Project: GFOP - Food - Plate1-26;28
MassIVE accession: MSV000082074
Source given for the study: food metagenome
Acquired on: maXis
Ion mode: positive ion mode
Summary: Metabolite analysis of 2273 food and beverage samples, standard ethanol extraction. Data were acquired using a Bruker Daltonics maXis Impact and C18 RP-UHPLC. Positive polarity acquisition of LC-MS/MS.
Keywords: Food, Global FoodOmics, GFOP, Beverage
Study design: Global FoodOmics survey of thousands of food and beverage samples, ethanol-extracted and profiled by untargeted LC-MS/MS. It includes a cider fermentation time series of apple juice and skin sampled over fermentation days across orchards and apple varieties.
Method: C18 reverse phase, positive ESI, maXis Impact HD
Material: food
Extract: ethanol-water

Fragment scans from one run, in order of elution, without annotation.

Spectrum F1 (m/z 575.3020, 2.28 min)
│ M/Z │ intensity (%) │
│ 86.0967 │ 29.4 │
│ 183.1085 │ 13.0 │
│ 200.1370 │ 8.0 │
│ 211.1055 │ 9.4 │
│ 215.1367 │ 17.5 │
│ 216.0996 │ 13.3 │
│ 217.1337 │ 11.0 │
│ 225.1219 │ 8.0 │
│ 226.0833 │ 9.0 │
│ 228.1343 │ 96.3 │
│ 229.1345 │ 9.0 │
│ 243.1364 │ 9.4 │
│ 244.0923 │ 29.9 │
│ 245.0848 │ 8.4 │
│ 245.1239 │ 8.0 │
│ 295.1402 │ 6.6 │
│ 312.1561 │ 7.2 │
│ 329.1799 │ 9.3 │
│ 331.1659 │ 6.9 │
│ 339.1640 │ 9.1 │
│ 340.1532 │ 16.8 │
│ 348.1753 │ 6.8 │
│ 357.1772 │ 100.0 │
│ 358.1755 │ 12.7 │
│ 425.2446 │ 10.9 │
│ 428.2154 │ 15.0 │
│ 442.2639 │ 6.4 │
│ 470.2570 │ 20.5 │

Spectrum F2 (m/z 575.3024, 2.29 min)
│ M/Z │ intensity (%) │
│ 86.0956 │ 20.5 │
│ 120.0825 │ 5.9 │
│ 183.1110 │ 12.8 │
│ 197.1322 │ 6.1 │
│ 200.1405 │ 15.0 │
│ 201.1244 │ 8.8 │
│ 211.1066 │ 16.6 │
│ 215.1378 │ 11.4 │
│ 216.0951 │ 17.3 │
│ 217.1342 │ 5.8 │
│ 219.1322 │ 7.6 │
│ 226.0839 │ 8.9 │
│ 228.1343 │ 89.7 │
│ 229.1353 │ 16.0 │
│ 243.1319 │ 11.7 │
│ 244.0916 │ 47.6 │
│ 245.1181 │ 7.5 │
│ 312.1588 │ 12.0 │
│ 329.1823 │ 14.3 │
│ 331.1615 │ 5.7 │
│ 340.1484 │ 17.3 │
│ 357.1780 │ 100.0 │
│ 358.1770 │ 27.9 │
│ 425.2396 │ 10.7 │
│ 428.2090 │ 18.3 │
│ 442.2633 │ 5.7 │
│ 470.2666 │ 11.8 │
│ 575.2971 │ 9.8 │

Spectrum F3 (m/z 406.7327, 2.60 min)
│ M/Z │ intensity (%) │
│ 70.0664 │ 6.2 │
│ 84.0460 │ 5.3 │
│ 84.0816 │ 10.3 │
│ 110.0717 │ 14.9 │
│ 120.0793 │ 10.5 │
│ 129.0712 │ 5.8 │
│ 129.1018 │ 100.0 │
│ 130.1044 │ 3.8 │
│ 139.0843 │ 5.2 │
│ 157.1081 │ 6.0 │
│ 166.0863 │ 4.8 │
│ 183.1512 │ 5.0 │
│ 195.1107 │ 6.3 │
│ 222.1240 │ 4.2 │
│ 231.1230 │ 19.7 │
│ 232.1274 │ 3.7 │
│ 240.1328 │ 17.2 │
│ 241.1345 │ 3.7 │
│ 246.1642 │ 6.2 │
│ 251.1556 │ 6.3 │
│ 254.1613 │ 6.4 │
│ 258.1456 │ 7.7 │
│ 271.1911 │ 5.2 │
│ 294.1853 │ 4.1 │
│ 308.6901 │ 4.0 │
│ 365.2321 │ 4.3 │
│ 382.2562 │ 4.6 │
│ 405.2154 │ 7.1 │

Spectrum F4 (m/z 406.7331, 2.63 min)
│ M/Z │ intensity (%) │
│ 70.0639 │ 9.1 │
│ 84.0819 │ 11.5 │
│ 86.0966 │ 4.9 │
│ 110.0712 │ 26.6 │
│ 120.0800 │ 9.7 │
│ 129.0700 │ 4.2 │
│ 129.1018 │ 100.0 │
│ 130.1020 │ 8.2 │
│ 139.0834 │ 6.2 │
│ 157.1102 │ 4.4 │
│ 176.1169 │ 4.0 │
│ 183.1474 │ 4.5 │
│ 223.1083 │ 4.2 │
│ 226.1619 │ 4.7 │
│ 231.1239 │ 41.1 │
│ 232.1221 │ 5.7 │
│ 237.1298 │ 5.7 │
│ 238.1620 │ 5.6 │
│ 240.1343 │ 21.1 │
│ 245.1111 │ 8.4 │
│ 246.1602 │ 11.3 │
│ 251.1529 │ 10.9 │
│ 254.1624 │ 7.8 │
│ 258.1409 │ 5.4 │
│ 271.1873 │ 7.5 │
│ 365.2267 │ 8.0 │
│ 382.2599 │ 5.8 │
│ 405.2104 │ 9.0 │

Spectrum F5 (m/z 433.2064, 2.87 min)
│ M/Z │ intensity (%) │
│ 70.0657 │ 16.0 │
│ 72.0827 │ 8.9 │
│ 127.0874 │ 14.1 │
│ 129.0679 │ 8.1 │
│ 129.1016 │ 40.1 │
│ 142.0870 │ 38.7 │
│ 157.0951 │ 9.1 │
│ 167.0795 │ 9.2 │
│ 169.0981 │ 9.4 │
│ 175.1192 │ 11.7 │
│ 182.0848 │ 8.2 │
│ 185.0901 │ 10.7 │
│ 187.1061 │ 100.0 │
│ 188.1103 │ 13.9 │
│ 189.0849 │ 8.2 │
│ 197.1268 │ 9.6 │
│ 215.1380 │ 33.9 │
│ 216.1357 │ 7.5 │
│ 226.1566 │ 27.4 │
│ 269.1224 │ 12.9 │
│ 286.1498 │ 10.4 │
│ 296.1246 │ 7.2 │
│ 321.1553 │ 22.9 │
│ 326.1592 │ 33.6 │
│ 326.6613 │ 11.5 │
│ 338.1832 │ 13.0 │
│ 356.1590 │ 8.3 │
│ 391.1904 │ 32.3 │

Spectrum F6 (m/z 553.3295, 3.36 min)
│ M/Z │ intensity (%) │
│ 70.0658 │ 3.4 │
│ 86.0955 │ 8.0 │
│ 129.1001 │ 7.7 │
│ 132.1003 │ 5.0 │
│ 147.0737 │ 20.8 │
│ 169.1337 │ 4.3 │
│ 183.1470 │ 15.7 │
│ 185.1626 │ 18.2 │
│ 197.1263 │ 4.2 │
│ 211.1419 │ 27.6 │
│ 212.1479 │ 4.3 │
│ 213.1556 │ 4.6 │
│ 226.1504 │ 7.9 │
│ 227.1007 │ 5.4 │
│ 242.1467 │ 3.5 │
│ 243.1317 │ 4.2 │
│ 244.1265 │ 100.0 │
│ 245.1296 │ 14.3 │
│ 313.1828 │ 3.4 │
│ 343.1948 │ 4.5 │
│ 513.2630 │ 4.2 │
│ 553.3286 │ 13.3 │

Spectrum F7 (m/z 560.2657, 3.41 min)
│ M/Z │ intensity (%) │
│ 70.0651 │ 3.6 │
│ 120.0790 │ 11.1 │
│ 141.1004 │ 22.2 │
│ 169.0948 │ 36.7 │
│ 170.0977 │ 3.5 │
│ 217.1306 │ 6.7 │
│ 245.1102 │ 100.0 │
│ 246.1133 │ 12.4 │
│ 298.1508 │ 3.8 │
│ 316.1617 │ 9.9 │
│ 392.1768 │ 11.9 │
│ 489.2292 │ 3.4 │
│ 560.2651 │ 16.8 │

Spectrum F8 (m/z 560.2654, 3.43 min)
│ M/Z │ intensity (%) │
│ 70.0650 │ 4.8 │
│ 120.0790 │ 12.7 │
│ 141.1002 │ 25.8 │
│ 169.0949 │ 37.2 │
│ 170.0977 │ 3.7 │
│ 217.1304 │ 7.5 │
│ 245.1103 │ 100.0 │
│ 246.1134 │ 12.9 │
│ 298.1511 │ 3.8 │
│ 316.1620 │ 8.7 │
│ 392.1769 │ 10.8 │
│ 489.2285 │ 3.5 │
│ 560.2657 │ 14.3 │

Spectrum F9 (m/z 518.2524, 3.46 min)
│ M/Z │ intensity (%) │
│ 70.0654 │ 8.0 │
│ 115.0851 │ 4.5 │
│ 127.0838 │ 7.4 │
│ 136.0731 │ 7.3 │
│ 142.0846 │ 18.8 │
│ 157.0956 │ 8.2 │
│ 169.0940 │ 5.1 │
│ 185.0886 │ 6.7 │
│ 187.1049 │ 100.0 │
│ 188.1076 │ 10.1 │
│ 189.0859 │ 6.0 │
│ 215.0998 │ 5.0 │
│ 217.0783 │ 10.4 │
│ 251.1094 │ 4.6 │
│ 269.1201 │ 6.3 │
│ 275.1463 │ 4.8 │
│ 303.1508 │ 10.1 │
│ 356.1515 │ 14.4 │
│ 359.6942 │ 11.5 │
│ 373.1802 │ 7.4 │
│ 373.6895 │ 4.4 │
│ 411.2054 │ 41.7 │
│ 411.7083 │ 20.0 │
│ 412.2079 │ 4.9 │
│ 453.2025 │ 9.8 │
│ 470.2283 │ 7.5 │
│ 491.2524 │ 4.6 │
│ 508.2838 │ 5.7 │

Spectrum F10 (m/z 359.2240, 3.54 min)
│ M/Z │ intensity (%) │
│ 86.0952 │ 55.0 │
│ 87.0544 │ 9.3 │
│ 87.0983 │ 5.1 │
│ 98.0224 │ 11.4 │
│ 110.0208 │ 8.9 │
│ 113.1053 │ 10.7 │
│ 115.0488 │ 4.2 │
│ 120.0791 │ 5.2 │
│ 132.1000 │ 16.9 │
│ 136.0735 │ 3.3 │
│ 138.0889 │ 24.7 │
│ 141.0997 │ 52.2 │
│ 142.1029 │ 4.4 │
│ 155.1155 │ 76.4 │
│ 156.1192 │ 7.3 │
│ 166.0834 │ 17.0 │
│ 171.1101 │ 7.2 │
│ 182.1277 │ 3.4 │
│ 182.1518 │ 3.6 │
│ 183.1093 │ 45.0 │
│ 184.1122 │ 3.8 │
│ 200.1367 │ 100.0 │
│ 201.1393 │ 8.5 │
│ 228.1337 │ 3.8 │
│ 245.1820 │ 6.1 │
│ 279.1661 │ 5.6 │
│ 283.1602 │ 5.8 │
│ 325.1696 │ 8.0 │

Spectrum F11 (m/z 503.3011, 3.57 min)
│ M/Z │ intensity (%) │
│ 70.0647 │ 7.1 │
│ 129.0996 │ 16.7 │
│ 130.0472 │ 11.3 │
│ 147.0739 │ 43.4 │
│ 180.1100 │ 4.7 │
│ 181.0944 │ 5.9 │
│ 208.1045 │ 13.1 │
│ 209.0887 │ 7.3 │
│ 226.1155 │ 4.4 │
│ 226.1510 │ 4.2 │
│ 227.0989 │ 13.3 │
│ 244.1248 │ 100.0 │
│ 245.1280 │ 13.7 │
│ 309.2059 │ 6.9 │
│ 323.2033 │ 4.4 │
│ 336.1985 │ 8.9 │
│ 337.1833 │ 4.8 │
│ 408.2560 │ 10.3 │
│ 418.2407 │ 4.2 │
│ 434.2352 │ 5.1 │
│ 435.2638 │ 7.6 │
│ 436.2506 │ 14.1 │
│ 437.2516 │ 4.1 │
│ 453.2751 │ 3.6 │

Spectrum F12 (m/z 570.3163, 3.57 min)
│ M/Z │ intensity (%) │
│ 70.0648 │ 3.8 │
│ 115.0847 │ 7.3 │
│ 141.0996 │ 4.7 │
│ 169.0939 │ 4.9 │
│ 186.1207 │ 27.1 │
│ 197.1254 │ 3.7 │
│ 198.1203 │ 17.8 │
│ 214.1150 │ 5.8 │
│ 226.1147 │ 55.2 │
│ 227.1180 │ 6.8 │
│ 242.1461 │ 17.7 │
│ 243.1303 │ 16.1 │
│ 244.1282 │ 5.1 │
│ 260.1564 │ 19.4 │
│ 340.1816 │ 16.3 │
│ 341.1848 │ 3.2 │
│ 357.2076 │ 100.0 │
│ 358.2104 │ 19.4 │

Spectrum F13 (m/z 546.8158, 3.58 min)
│ M/Z │ intensity (%) │
│ 70.0649 │ 4.8 │
│ 105.0641 │ 7.1 │
│ 129.0997 │ 6.7 │
│ 130.0473 │ 6.7 │
│ 147.0738 │ 30.5 │
│ 216.0944 │ 14.9 │
│ 226.1512 │ 28.6 │
│ 227.0989 │ 8.8 │
│ 227.1538 │ 4.0 │
│ 244.1250 │ 100.0 │
│ 245.1280 │ 12.2 │
│ 325.2180 │ 10.4 │
│ 353.2134 │ 4.4 │
│ 369.2453 │ 4.0 │
│ 422.2704 │ 4.5 │
│ 438.3004 │ 8.8 │
│ 521.3364 │ 3.6 │
│ 535.3531 │ 4.8 │
│ 540.3062 │ 10.0 │

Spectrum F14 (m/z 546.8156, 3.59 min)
│ M/Z │ intensity (%) │
│ 70.0647 │ 6.2 │
│ 105.0641 │ 8.4 │
│ 115.0849 │ 3.5 │
│ 129.1000 │ 8.0 │
│ 130.0478 │ 8.6 │
│ 147.0736 │ 37.7 │
│ 181.0575 │ 4.0 │
│ 216.0939 │ 17.0 │
│ 226.1510 │ 34.4 │
│ 227.0982 │ 9.2 │
│ 227.1543 │ 4.2 │
│ 244.1247 │ 100.0 │
│ 245.1282 │ 12.9 │
│ 256.1605 │ 3.1 │
│ 307.2080 │ 3.9 │
│ 325.2185 │ 12.2 │
│ 353.2131 │ 5.0 │
│ 369.2443 │ 4.8 │
│ 410.3069 │ 4.0 │
│ 422.2697 │ 4.9 │
│ 438.3007 │ 9.9 │
│ 521.3364 │ 3.2 │
│ 522.2955 │ 3.1 │
│ 535.3516 │ 5.2 │
│ 540.3060 │ 9.7 │

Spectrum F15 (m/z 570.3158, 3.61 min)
│ M/Z │ intensity (%) │
│ 70.0650 │ 4.0 │
│ 115.0842 │ 6.6 │
│ 141.0988 │ 4.1 │
│ 169.0940 │ 5.1 │
│ 186.1203 │ 28.5 │
│ 197.1249 │ 4.7 │
│ 198.1201 │ 15.7 │
│ 214.1142 │ 8.4 │
│ 226.1147 │ 55.6 │
│ 227.1170 │ 8.0 │
│ 230.1108 │ 3.3 │
│ 242.1457 │ 19.9 │
│ 243.1295 │ 16.8 │
│ 244.1254 │ 11.8 │
│ 260.1568 │ 17.5 │
│ 339.1980 │ 3.1 │
│ 340.1803 │ 16.4 │
│ 357.2067 │ 100.0 │
│ 358.2085 │ 18.7 │
│ 359.2106 │ 3.5 │
│ 486.2617 │ 6.2 │
│ 558.2437 │ 3.0 │

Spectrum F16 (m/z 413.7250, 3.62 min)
│ M/Z │ intensity (%) │
│ 70.0645 │ 36.4 │
│ 112.0849 │ 16.6 │
│ 116.0684 │ 100.0 │
│ 127.0840 │ 57.7 │
│ 132.0786 │ 20.5 │
│ 155.0788 │ 76.0 │
│ 156.0815 │ 8.1 │
│ 169.1055 │ 8.7 │
│ 169.1308 │ 14.6 │
│ 177.1156 │ 9.3 │
│ 197.0992 │ 10.9 │
│ 197.1253 │ 9.6 │
│ 217.1296 │ 10.8 │
│ 226.1519 │ 10.0 │
│ 229.1299 │ 21.6 │
│ 239.1458 │ 17.9 │
│ 240.1534 │ 26.9 │
│ 254.1478 │ 16.6 │
│ 257.1236 │ 11.5 │
│ 313.1942 │ 8.0 │
│ 313.6868 │ 10.4 │
│ 342.1972 │ 33.5 │
│ 342.6999 │ 9.0 │
│ 368.1984 │ 12.6 │
│ 382.2494 │ 33.4 │
│ 393.2172 │ 11.5 │
│ 410.2442 │ 47.6 │
│ 411.2493 │ 9.2 │

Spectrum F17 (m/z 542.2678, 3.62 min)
│ M/Z │ intensity (%) │
│ 70.0643 │ 11.1 │
│ 105.0628 │ 10.2 │
│ 115.0844 │ 5.5 │
│ 129.0999 │ 11.1 │
│ 130.0469 │ 10.8 │
│ 136.0729 │ 6.8 │
│ 147.0735 │ 42.2 │
│ 169.1301 │ 6.9 │
│ 182.0760 │ 6.6 │
│ 197.1241 │ 5.2 │
│ 216.0939 │ 16.3 │
│ 226.1508 │ 35.9 │
│ 227.0984 │ 9.5 │
│ 244.1245 │ 100.0 │
│ 245.1259 │ 9.6 │
│ 256.1625 │ 4.8 │
│ 325.2189 │ 11.8 │
│ 353.2104 │ 8.4 │
│ 356.1507 │ 7.1 │
│ 359.6943 │ 6.1 │
│ 369.2411 │ 5.4 │
│ 410.3038 │ 5.0 │
│ 422.2703 │ 4.9 │
│ 424.7149 │ 7.0 │
│ 438.3010 │ 9.3 │
│ 492.7337 │ 15.8 │
│ 493.2357 │ 13.7 │
│ 540.3052 │ 8.6 │

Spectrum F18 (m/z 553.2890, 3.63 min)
│ M/Z │ intensity (%) │
│ 70.0646 │ 5.9 │
│ 86.0951 │ 5.4 │
│ 110.0701 │ 4.1 │
│ 133.0582 │ 7.2 │
│ 211.1041 │ 3.9 │
│ 213.0832 │ 12.9 │
│ 215.1354 │ 5.4 │
│ 230.1094 │ 100.0 │
│ 231.1106 │ 10.8 │
│ 263.1308 │ 8.7 │
│ 343.1923 │ 4.6 │
│ 424.1856 │ 5.4 │
│ 424.6904 │ 3.6 │
│ 425.7052 │ 3.1 │
│ 432.6984 │ 15.2 │
│ 433.1976 │ 6.9 │
│ 550.2884 │ 4.1 │
│ 551.2917 │ 3.3 │

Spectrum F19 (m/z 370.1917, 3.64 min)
│ M/Z │ intensity (%) │
│ 70.0639 │ 17.5 │
│ 84.0427 │ 15.8 │
│ 86.0962 │ 17.2 │
│ 110.0688 │ 20.6 │
│ 120.0782 │ 100.0 │
│ 121.0812 │ 10.2 │
│ 127.0844 │ 22.6 │
│ 129.0997 │ 12.4 │
│ 133.0588 │ 6.3 │
│ 155.0783 │ 19.3 │
│ 176.1035 │ 7.2 │
│ 183.1467 │ 24.3 │
│ 186.0891 │ 6.7 │
│ 188.1374 │ 6.5 │
│ 194.0446 │ 5.8 │
│ 197.1231 │ 8.7 │
│ 213.0817 │ 9.6 │
│ 217.1326 │ 6.1 │
│ 226.1139 │ 20.1 │
│ 230.1092 │ 27.4 │
│ 231.1102 │ 25.7 │
│ 232.0584 │ 4.7 │
│ 240.0948 │ 6.8 │
│ 244.1000 │ 4.8 │
│ 256.1199 │ 5.3 │
│ 263.1377 │ 18.4 │
│ 288.1288 │ 16.2 │
│ 336.1616 │ 8.0 │

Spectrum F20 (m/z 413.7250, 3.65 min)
│ M/Z │ intensity (%) │
│ 70.0645 │ 31.9 │
│ 112.0849 │ 12.4 │
│ 115.0843 │ 9.1 │
│ 116.0684 │ 100.0 │
│ 120.0772 │ 8.9 │
│ 127.0840 │ 57.6 │
│ 132.0779 │ 19.9 │
│ 155.0784 │ 74.3 │
│ 156.0810 │ 9.0 │
│ 169.1055 │ 10.7 │
│ 169.1300 │ 15.9 │
│ 177.1153 │ 10.4 │
│ 197.1009 │ 10.7 │
│ 217.1277 │ 12.1 │
│ 226.1517 │ 10.4 │
│ 229.1294 │ 21.7 │
│ 239.1455 │ 22.3 │
│ 240.1535 │ 30.8 │
│ 254.1477 │ 17.5 │
│ 313.6877 │ 9.1 │
│ 342.1964 │ 23.1 │
│ 342.6977 │ 9.7 │
│ 368.1974 │ 12.8 │
│ 382.2495 │ 33.2 │
│ 383.2524 │ 8.8 │
│ 393.2192 │ 12.6 │
│ 410.2440 │ 45.7 │
│ 411.2456 │ 9.6 │

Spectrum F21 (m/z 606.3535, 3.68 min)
│ M/Z │ intensity (%) │
│ 70.0649 │ 13.0 │
│ 86.0951 │ 12.3 │
│ 129.1004 │ 28.0 │
│ 147.0735 │ 27.8 │
│ 169.1298 │ 16.3 │
│ 173.1256 │ 86.3 │
│ 198.1208 │ 15.3 │
│ 201.1196 │ 39.6 │
│ 216.0947 │ 14.1 │
│ 226.1156 │ 51.8 │
│ 226.1515 │ 55.1 │
│ 244.1253 │ 100.0 │
│ 245.1290 │ 13.0 │
│ 325.2188 │ 12.6 │
│ 354.2084 │ 41.1 │
│ 356.1883 │ 23.1 │
│ 384.2184 │ 36.7 │
│ 384.7195 │ 17.1 │
│ 407.2349 │ 15.6 │
│ 425.2446 │ 58.6 │
│ 426.2479 │ 16.0 │
│ 427.2566 │ 12.8 │
│ 438.3016 │ 22.7 │
│ 455.2546 │ 12.7 │
│ 475.7812 │ 16.0 │
│ 496.3157 │ 15.0 │
│ 524.3117 │ 78.4 │
│ 525.3160 │ 25.3 │

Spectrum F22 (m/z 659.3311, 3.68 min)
│ M/Z │ intensity (%) │
│ 171.1102 │ 4.0 │
│ 217.1301 │ 19.6 │
│ 245.1100 │ 100.0 │
│ 246.1133 │ 12.4 │
│ 268.1616 │ 11.3 │
│ 387.2337 │ 4.9 │
│ 392.1764 │ 7.4 │
│ 415.2284 │ 4.9 │
│ 489.2278 │ 24.4 │
│ 490.2306 │ 6.7 │
│ 560.2642 │ 3.7 │
│ 659.3314 │ 4.7 │

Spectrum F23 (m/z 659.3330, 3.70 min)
│ M/Z │ intensity (%) │
│ 70.0651 │ 3.5 │
│ 171.1106 │ 4.3 │
│ 217.1307 │ 21.5 │
│ 218.1335 │ 3.2 │
│ 245.1108 │ 100.0 │
│ 246.1138 │ 12.6 │
│ 268.1624 │ 10.5 │
│ 387.2348 │ 4.3 │
│ 392.1773 │ 7.5 │
│ 415.2293 │ 4.0 │
│ 489.2291 │ 20.7 │
│ 490.2322 │ 6.1 │
│ 560.2653 │ 3.1 │
│ 659.3333 │ 3.9 │

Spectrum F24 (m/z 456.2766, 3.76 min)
│ M/Z │ intensity (%) │
│ 86.0958 │ 9.3 │
│ 116.0691 │ 12.4 │
│ 141.1001 │ 8.8 │
│ 155.1157 │ 15.1 │
│ 183.1106 │ 12.6 │
│ 200.1367 │ 100.0 │
│ 201.1398 │ 11.3 │
│ 228.1315 │ 30.3 │
│ 229.1499 │ 10.1 │
│ 341.2149 │ 5.4 │

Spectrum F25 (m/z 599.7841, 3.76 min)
│ M/Z │ intensity (%) │
│ 70.0652 │ 5.0 │
│ 101.0689 │ 3.5 │
│ 129.1003 │ 7.4 │
│ 130.0478 │ 5.5 │
│ 136.0735 │ 4.3 │
│ 142.0842 │ 3.4 │
│ 147.0742 │ 27.4 │
│ 182.0780 │ 4.1 │
│ 187.1055 │ 23.6 │
│ 226.1527 │ 17.3 │
│ 227.0990 │ 8.8 │
│ 239.1010 │ 3.2 │
│ 244.1258 │ 100.0 │
│ 245.1286 │ 9.1 │
│ 311.1667 │ 5.2 │
│ 325.2197 │ 3.6 │
│ 359.6937 │ 4.6 │
│ 438.3033 │ 6.5 │
│ 492.7373 │ 14.0 │
│ 493.2403 │ 8.1 │

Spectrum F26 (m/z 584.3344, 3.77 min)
│ M/Z │ intensity (%) │
│ 86.0949 │ 10.3 │
│ 129.1015 │ 16.2 │
│ 166.0859 │ 6.8 │
│ 169.1304 │ 13.8 │
│ 181.0586 │ 6.7 │
│ 197.1017 │ 5.8 │
│ 197.1265 │ 10.3 │
│ 198.0845 │ 19.4 │
│ 200.1361 │ 7.4 │
│ 215.1122 │ 11.6 │
│ 225.0951 │ 22.5 │
│ 226.0802 │ 24.8 │
│ 228.1317 │ 7.0 │
│ 243.1057 │ 100.0 │
│ 244.1093 │ 13.9 │
│ 263.1360 │ 11.7 │
│ 279.1312 │ 24.0 │
│ 294.1400 │ 9.6 │
│ 311.1693 │ 23.9 │
│ 326.1680 │ 7.6 │
│ 328.1942 │ 9.8 │
│ 338.1791 │ 23.9 │
│ 339.1649 │ 18.6 │
│ 340.1697 │ 6.0 │
│ 356.1891 │ 69.4 │
│ 357.1926 │ 10.7 │
│ 451.2627 │ 9.7 │
│ 469.2712 │ 15.4 │

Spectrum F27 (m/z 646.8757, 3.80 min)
│ M/Z │ intensity (%) │
│ 70.0652 │ 3.3 │
│ 130.0482 │ 3.5 │
│ 147.0746 │ 22.2 │
│ 173.1265 │ 10.5 │
│ 201.1210 │ 7.4 │
│ 226.1523 │ 14.0 │
│ 227.1003 │ 6.2 │
│ 244.1264 │ 100.0 │
│ 245.1295 │ 12.7 │
│ 325.2205 │ 3.4 │
│ 438.3038 │ 4.5 │
│ 634.4228 │ 8.0 │
│ 635.4248 │ 3.3 │

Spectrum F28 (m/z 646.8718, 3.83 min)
│ M/Z │ intensity (%) │
│ 70.0647 │ 3.8 │
│ 129.0994 │ 3.4 │
│ 130.0472 │ 4.5 │
│ 147.0735 │ 25.2 │
│ 173.1252 │ 10.8 │
│ 201.1194 │ 7.9 │
│ 216.0943 │ 3.8 │
│ 226.1513 │ 15.4 │
│ 227.0988 │ 5.9 │
│ 244.1250 │ 100.0 │
│ 245.1281 │ 13.1 │
│ 325.2188 │ 3.6 │
│ 438.2999 │ 4.3 │
│ 634.4199 │ 7.2 │

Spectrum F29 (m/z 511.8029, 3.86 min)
│ M/Z │ intensity (%) │
│ 70.0639 │ 14.1 │
│ 115.0837 │ 12.9 │
│ 129.0987 │ 12.8 │
│ 130.0825 │ 7.8 │
│ 147.1090 │ 23.7 │
│ 169.1285 │ 9.6 │
│ 197.1236 │ 16.4 │
│ 198.1188 │ 18.9 │
│ 214.1485 │ 10.8 │
│ 215.1326 │ 8.5 │
│ 226.1122 │ 64.0 │
│ 226.1489 │ 12.3 │
│ 227.1156 │ 8.3 │
│ 242.1443 │ 11.0 │
│ 243.1280 │ 25.2 │
│ 244.1589 │ 100.0 │
│ 245.1614 │ 13.9 │
│ 339.1941 │ 28.6 │
│ 343.2249 │ 8.4 │
│ 354.1588 │ 7.5 │
│ 356.2090 │ 9.3 │
│ 371.1827 │ 20.1 │
│ 451.2081 │ 7.1 │
│ 462.2701 │ 40.6 │
│ 462.7707 │ 24.9 │
│ 468.2339 │ 44.5 │
│ 469.2361 │ 11.4 │
│ 484.2648 │ 7.2 │

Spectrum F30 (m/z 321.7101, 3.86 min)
│ M/Z │ intensity (%) │
│ 70.0655 │ 6.4 │
│ 83.0585 │ 12.5 │
│ 84.0425 │ 23.7 │
│ 86.0941 │ 54.9 │
│ 112.0841 │ 14.9 │
│ 115.0837 │ 8.3 │
│ 116.0665 │ 5.4 │
│ 129.0620 │ 7.4 │
│ 152.1028 │ 11.7 │
│ 156.1080 │ 8.4 │
│ 158.0871 │ 7.0 │
│ 175.1142 │ 42.5 │
│ 185.0986 │ 14.2 │
│ 196.1391 │ 42.8 │
│ 197.1231 │ 32.5 │
│ 199.1742 │ 9.6 │
│ 211.1394 │ 5.2 │
│ 224.1319 │ 7.6 │
│ 225.1650 │ 7.3 │
│ 228.1672 │ 8.9 │
│ 229.1492 │ 13.6 │
│ 253.1594 │ 34.0 │
│ 256.1644 │ 16.0 │
│ 270.1846 │ 5.8 │
│ 271.1691 │ 42.4 │
│ 272.1696 │ 7.0 │
│ 288.1954 │ 100.0 │
│ 289.1989 │ 12.6 │
